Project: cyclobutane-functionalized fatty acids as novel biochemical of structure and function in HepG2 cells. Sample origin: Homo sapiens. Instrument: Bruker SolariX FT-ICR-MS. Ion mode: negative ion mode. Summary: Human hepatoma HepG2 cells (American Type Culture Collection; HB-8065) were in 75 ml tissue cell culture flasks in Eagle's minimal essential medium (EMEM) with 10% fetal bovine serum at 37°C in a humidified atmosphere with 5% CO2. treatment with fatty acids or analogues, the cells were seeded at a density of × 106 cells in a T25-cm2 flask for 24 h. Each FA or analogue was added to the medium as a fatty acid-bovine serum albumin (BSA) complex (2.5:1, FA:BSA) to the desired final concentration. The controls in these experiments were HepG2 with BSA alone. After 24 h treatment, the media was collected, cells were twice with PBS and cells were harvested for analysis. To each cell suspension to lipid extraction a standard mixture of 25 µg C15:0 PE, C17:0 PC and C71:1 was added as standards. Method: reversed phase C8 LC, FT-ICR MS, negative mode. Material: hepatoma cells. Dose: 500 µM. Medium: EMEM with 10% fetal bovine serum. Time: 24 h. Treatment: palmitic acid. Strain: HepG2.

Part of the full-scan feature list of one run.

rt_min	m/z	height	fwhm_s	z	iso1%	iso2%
26.97	840.555	1.7e5	39	-	-	-
26.97	845.514	1.5e5	22	-	-	-
26.99	1509.023	3.7e5	69	-	-	-
26.99	652.576	2.1e5	10	-	-	-
27.00	258.858	5.2e5	38	-	-	-
27.00	1479.045	1.7e5	91	-	-	-
27.02	814.541	2.4e5	45	-	-	-
27.03	802.521	2.2e5	115	1	49	-
27.05	858.644	4.0e5	8	1	49	-
27.06	776.526	9.3e6	126	-	-	-
27.06	802.541	2.7e6	125	-	-	-
27.06	1480.047	1.7e5	28	-	-	-
27.09	669.554	1.5e5	10	-	-	-
27.12	256.195	3.4e5	13	-	-	-
27.12	776.498	3.0e5	125	-	-	-
27.12	857.655	1.4e5	7	-	-	-
27.14	1508.019	4.7e5	63	-	-	-
27.14	1004.694	2.9e5	8	1	59	-
27.14	1425.108	1.7e5	13	-	-	-
27.14	692.590	1.7e5	7	-	-	-
27.17	692.606	2.1e6	10	1	53	14
27.17	777.511	3.4e5	105	-	-	-
27.17	1534.038	2.7e5	46	-	-	-
27.17	777.558	1.6e5	101	-	-	-
27.18	1424.100	1.4e5	5	-	-	-
27.18	1416.116	1.4e5	5	-	-	-
27.20	802.560	2.2e5	125	-	-	-
27.21	794.552	8.2e5	16	1	52	-
27.21	1196.744	2.2e5	9	1	65	-
27.21	776.488	1.8e5	105	-	-	-
27.21	831.530	1.5e5	19	-	-	-
27.23	666.591	1.1e6	9	1	44	14
27.23	842.651	2.8e5	13	1	51	-
27.23	777.501	1.6e5	60	-	-	-
27.24	1034.703	1.1e6	9	1	61	31
27.24	836.521	2.9e5	22	-	-	-
27.24	1471.058	1.4e5	23	-	-	-
27.26	1500.028	7.6e5	22	1	94	-
27.26	1503.041	1.5e5	22	-	-	-
27.27	768.537	1.0e7	19	1	52	13
27.27	256.195	5.8e5	9	3	49	-
27.27	1526.051	3.8e5	14	1	87	51
27.27	769.513	1.7e5	20	-	-	-
27.27	384.286	1.5e5	17	2	57	-
27.29	808.404	1.0e6	9	1	46	11
27.29	1538.049	4.9e5	12	1	70	51
27.29	837.525	1.6e5	26	-	-	-
27.29	870.525	1.5e5	24	-	-	-
27.29	796.558	1.4e5	18	-	-	-
27.32	768.509	3.6e5	19	-	-	-
27.32	766.498	1.6e5	55	-	-	-
27.33	730.524	5.3e5	21	1	44	-
27.33	771.546	2.5e5	21	-	-	-
27.33	1472.059	1.8e5	4	-	-	-
27.35	756.538	2.8e5	27	-	-	-
27.36	776.565	1.8e5	87	-	-	-
27.38	872.660	6.5e5	11	1	55	23
27.38	779.534	2.5e5	60	-	-	-
27.38	826.088	2.4e5	101	-	-	-
27.41	777.530	4.4e6	124	-	-	-
27.41	259.193	2.4e5	113	-	-	-
27.42	803.544	1.3e6	114	-	-	-
27.44	820.566	4.1e5	20	-	-	-
27.44	1018.709	3.2e5	9	1	67	-
27.44	706.621	1.7e5	13	-	-	-
27.45	778.532	1.1e6	105	-	-	-
27.45	388.281	1.4e5	110	-	-	-
27.47	750.513	5.6e5	97	1	48	-
27.47	1537.053	1.5e5	21	-	-	-
27.48	778.550	1.9e5	33	-	-	-
27.50	821.570	2.4e5	14	-	-	-
27.51	680.606	5.9e5	11	1	46	-
27.51	856.666	4.4e5	10	-	-	-
27.53	844.511	3.4e5	67	-	-	-
27.54	776.555	3.0e5	107	-	-	-
27.56	857.670	2.0e5	12	-	-	-
27.57	828.556	4.2e5	63	-	-	-
27.59	857.588	1.5e5	12	-	-	-
27.59	267.531	1.5e5	103	3	53	-
27.63	793.516	2.5e5	44	-	-	-
27.66	1536.046	2.0e5	79	-	-	-
27.69	829.559	2.3e5	47	-	-	-
27.74	804.542	3.4e5	56	-	-	-
27.75	845.514	1.7e5	42	-	-	-
27.75	893.721	1.4e5	12	-	-	-
27.77	836.434	1.0e6	9	1	44	10
27.80	694.621	1.2e6	10	1	60	20
28.00	239.522	7.2e5	4	-	-	-
28.00	719.507	3.5e5	27	-	-	-
28.00	719.502	1.6e5	13	-	-	-
28.03	718.477	1.5e5	25	-	-	-
28.05	778.550	1.5e5	13	-	-	-
28.06	248.194	2.7e5	11	-	-	-
28.08	770.553	7.9e5	27	-	-	-
28.08	1452.028	3.7e5	28	-	-	-
28.08	1478.042	2.3e5	29	-	-	-
28.09	781.517	2.1e5	23	-	-	-
28.11	744.565	1.6e5	16	-	-	-
28.12	1464.037	5.0e5	15	1	108	63
28.14	239.522	1.0e6	19	3	39	-
28.14	1450.021	7.5e5	23	-	-	-
28.14	1476.035	4.4e5	25	1	97	-
28.14	771.556	3.4e5	27	-	-	-
28.14	1490.044	2.3e5	13	1	68	-
28.15	718.524	1.7e7	22	1	44	11
28.15	744.538	5.0e6	22	1	46	13
28.15	1438.019	8.6e5	17	1	98	45
28.15	359.277	2.4e5	23	2	46	-
28.15	1453.031	2.0e5	18	-	-	-
28.18	239.856	4.2e5	10	3	24	-
28.18	248.194	2.8e5	12	-	-	-
28.18	359.266	1.4e5	21	-	-	-
28.20	1451.025	6.1e5	27	-	-	-
28.20	786.508	2.7e5	14	-	-	-
28.20	718.573	1.6e5	19	-	-	-
28.21	671.068	1.4e5	66	-	-	-
28.21	782.520	1.4e5	10	-	-	-
28.24	864.463	8.5e5	9	1	43	-
28.26	796.567	1.7e5	24	-	-	-
28.33	975.736	1.5e5	8	-	-	-
28.35	949.722	2.9e5	10	1	67	-
28.36	923.709	2.5e5	8	1	70	-
28.41	847.681	6.5e5	10	-	-	-
28.41	899.710	1.5e5	19	-	-	-
28.42	873.695	5.1e5	10	1	62	-
28.45	848.685	3.3e5	9	1	40	-
28.56	887.748	1.7e5	16	-	-	-
28.57	296.259	1.8e5	14	-	-	-
28.62	887.710	5.6e6	15	1	60	21
28.62	295.925	3.1e5	14	-	-	-
28.69	804.559	1.4e5	5	-	-	-
28.77	901.725	7.3e5	13	-	-	-
28.81	875.711	2.0e6	11	1	57	17
28.81	849.697	1.3e6	11	1	63	-
28.81	902.729	5.1e5	13	-	-	-
28.81	927.740	2.0e5	16	1	73	-
28.84	823.683	1.5e5	10	-	-	-
28.93	747.549	2.0e5	5	-	-	-
28.93	889.727	1.5e5	8	-	-	-
28.94	953.753	1.7e5	13	1	64	-
29.02	920.523	1.5e5	9	1	62	-
29.09	929.755	4.2e5	12	1	69	-
29.12	903.741	1.5e6	13	1	65	20
29.17	877.726	2.2e6	13	1	52	18
29.21	851.712	1.1e6	13	1	54	21
29.38	957.785	2.0e5	7	1	67	-
29.41	931.771	5.3e5	10	1	65	23
29.41	948.552	1.4e5	8	-	-	-
29.42	906.760	3.9e5	12	1	50	-
29.47	905.757	7.6e5	10	-	-	-
29.50	879.742	3.4e5	12	1	77	-
29.62	776.545	1.5e5	5	-	-	-
29.65	959.800	1.4e5	15	1	88	-
29.69	976.582	1.8e5	11	1	52	-
29.71	804.559	2.0e5	28	-	-	-
29.71	933.787	1.4e5	8	1	68	-
29.84	1211.956	2.0e5	10	1	71	-
30.11	778.532	3.9e5	221	-	-	-
30.38	829.559	1.5e5	41	-	-	-
30.48	747.549	2.1e5	52	-	-	-
30.56	777.530	1.2e6	499	-	-	-
30.68	750.512	2.0e5	55	1	40	-
30.69	804.559	2.2e5	35	-	-	-
30.74	829.559	1.7e5	48	-	-	-
30.77	776.508	2.0e5	333	-	-	-
30.90	776.526	2.4e6	498	-	-	-
30.90	827.084	1.4e5	49	-	-	-
30.93	716.508	1.7e5	40	-	-	-
30.99	805.561	1.4e5	55	-	-	-
31.13	776.545	1.8e5	33	-	-	-
31.72	772.568	1.5e5	19	-	-	-
31.75	827.084	1.5e5	36	-	-	-
31.80	776.545	1.8e5	85	-	-	-
31.89	803.544	5.2e5	694	-	-	-
31.93	804.544	1.5e5	65	-	-	-
32.50	747.549	1.6e5	122	-	-	-
32.84	671.068	1.4e5	27	-	-	-
33.53	804.559	1.7e5	74	-	-	-
33.53	776.545	1.5e5	36	-	-	-
34.07	804.559	1.8e5	38	-	-	-
34.07	776.545	1.5e5	26	-	-	-
34.23	804.543	1.5e5	22	-	-	-
34.29	793.516	2.0e5	69	-	-	-
34.65	750.512	1.8e5	32	-	-	-
34.90	844.511	1.4e5	9	-	-	-
35.01	776.545	1.5e5	35	-	-	-
35.64	804.544	1.4e5	6	-	-	-
35.67	776.508	1.6e5	51	-	-	-
35.71	776.545	1.6e5	17	-	-	-
35.82	804.559	1.8e5	56	1	75	-
36.14	776.508	1.4e5	92	-	-	-
36.52	776.545	1.5e5	45	-	-	-
36.85	776.545	1.4e5	13	-	-	-
37.58	827.083	1.4e5	34	-	-	-
37.73	671.068	1.5e5	103	-	-	-
37.83	776.508	1.4e5	45	-	-	-
37.86	804.559	1.6e5	17	-	-	-
38.03	1421.885	1.5e5	18	1	99	-
38.44	804.544	1.5e5	36	-	-	-
38.53	1421.885	1.5e5	44	-	-	-
38.67	1370.865	2.5e5	20	-	-	-
38.67	1396.875	2.1e5	34	-	-	-
38.70	804.560	1.6e5	59	-	-	-
38.86	1395.872	2.3e5	48	-	-	-
38.94	1369.861	2.5e5	70	-	-	-
39.29	1344.849	1.6e5	43	-	-	-
39.35	1343.846	1.7e5	90	-	-	-
39.65	804.559	1.7e5	13	-	-	-
39.86	804.559	1.5e5	45	-	-	-
40.06	671.069	1.4e5	125	-	-	-
40.15	1397.886	1.5e5	12	-	-	-
40.41	1450.916	1.5e5	13	-	-	-
40.79	793.516	1.6e5	50	-	-	-
40.89	1423.901	3.6e5	78	-	-	-
41.01	1425.908	2.0e5	94	-	-	-
41.22	1424.904	3.2e5	68	-	-	-
41.50	1397.888	5.1e5	85	-	-	-
41.67	1398.891	5.1e5	75	-	-	-
41.74	1371.876	4.8e5	93	1	101	52
41.76	1399.895	2.5e5	73	-	-	-
41.86	806.573	1.6e5	173	-	-	-
42.34	738.492	1.9e5	166	-	-	-
42.67	804.560	1.4e5	67	-	-	-
42.68	1373.882	1.4e5	13	-	-	-
42.77	854.569	1.4e5	16	-	-	-
43.46	844.510	1.8e5	15	-	-	-
43.66	804.559	1.5e5	6	-	-	-
43.85	740.507	1.4e5	47	-	-	-
43.91	1452.935	1.9e5	21	-	-	-
44.28	827.084	1.6e5	20	-	-	-
44.64	1451.931	1.8e5	62	1	98	-
44.69	1427.922	2.4e5	98	-	-	-
44.89	804.559	1.6e5	10	-	-	-
44.94	807.575	1.5e5	9	-	-	-
45.00	1451.931	1.9e5	43	-	-	-
45.10	1425.916	4.7e5	124	-	-	-
45.18	1426.919	3.8e5	116	-	-	-
45.37	1400.907	4.8e5	131	-	-	-
45.54	714.493	1.6e5	92	-	-	-
45.61	1401.911	2.8e5	91	-	-	-
45.61	766.522	1.9e5	39	1	65	-
45.66	1399.904	6.1e5	99	-	-	-
46.39	870.524	1.4e5	6	-	-	-
46.94	738.492	1.4e5	23	-	-	-
47.03	1427.921	1.4e5	12	-	-	-
47.51	827.084	1.4e5	51	-	-	-
47.76	1425.916	1.5e5	44	-	-	-
48.34	1425.917	1.5e5	22	-	-	-
48.66	742.523	1.8e5	58	-	-	-
48.82	1427.925	1.5e5	15	-	-	-
48.91	714.493	1.4e5	53	-	-	-
48.98	804.559	1.6e5	76	1	40	-
49.15	827.084	1.5e5	112	-	-	-
49.48	1400.915	1.5e5	5	-	-	-
49.94	1453.947	1.5e5	9	-	-	-
50.34	1428.935	1.5e5	25	-	-	-
51.00	1427.931	2.8e5	30	-	-	-
51.08	1428.934	2.7e5	29	1	63	-
51.08	718.524	2.1e5	30	-	-	-
51.09	742.523	2.0e5	47	1	58	-
51.09	897.543	1.5e5	35	-	-	-
51.09	766.522	1.4e5	19	-	-	-
51.11	1402.923	1.6e5	15	-	-	-
51.15	896.539	2.3e5	31	-	-	-
51.15	871.528	1.5e5	30	-	-	-
51.16	778.532	2.8e5	45	-	-	-
51.16	716.509	1.7e5	18	-	-	-
51.21	1401.921	1.6e5	23	-	-	-
51.21	750.513	1.5e5	49	-	-	-
51.24	874.556	2.0e5	39	-	-	-
51.25	802.541	1.7e6	44	1	46	15
51.25	844.511	3.5e5	26	1	55	-
51.27	776.527	2.1e6	47	1	48	-
51.27	870.524	2.7e5	26	-	-	-
51.27	858.601	1.6e5	24	-	-	-
51.31	747.549	1.8e5	49	-	-	-
51.33	828.556	1.9e6	45	-	-	-
51.33	804.559	4.0e5	36	1	56	-
51.39	807.576	6.0e5	42	1	38	-
51.39	802.521	1.5e5	26	-	-	-
51.40	854.570	4.6e5	32	-	-	-
51.40	776.545	1.7e5	38	-	-	-
51.42	829.559	1.1e6	38	-	-	-
51.43	857.653	2.9e5	36	1	60	-
51.43	750.568	1.4e5	40	-	-	-
51.45	832.587	5.5e5	34	-	-	-
51.46	806.572	1.2e6	47	-	-	-
51.46	830.559	3.3e5	25	-	-	-
51.48	828.534	1.6e5	39	-	-	-
51.49	833.590	2.6e5	42	-	-	-
51.52	749.565	2.4e5	42	-	-	-
51.54	855.573	2.7e5	38	-	-	-
51.66	826.088	3.6e5	151	-	-	-
51.70	790.542	1.6e5	40	-	-	-
51.88	194.927	1.6e5	14	-	-	-
51.90	981.100	1.6e5	48	-	-	-
52.02	671.068	2.1e5	76	-	-	-
52.54	981.100	1.7e5	59	-	-	-
52.90	827.084	1.8e5	29	-	-	-
55.09	981.100	1.5e5	31	-	-	-
56.02	671.068	1.6e5	24	-	-	-
58.38	671.068	1.8e5	89	-	-	-
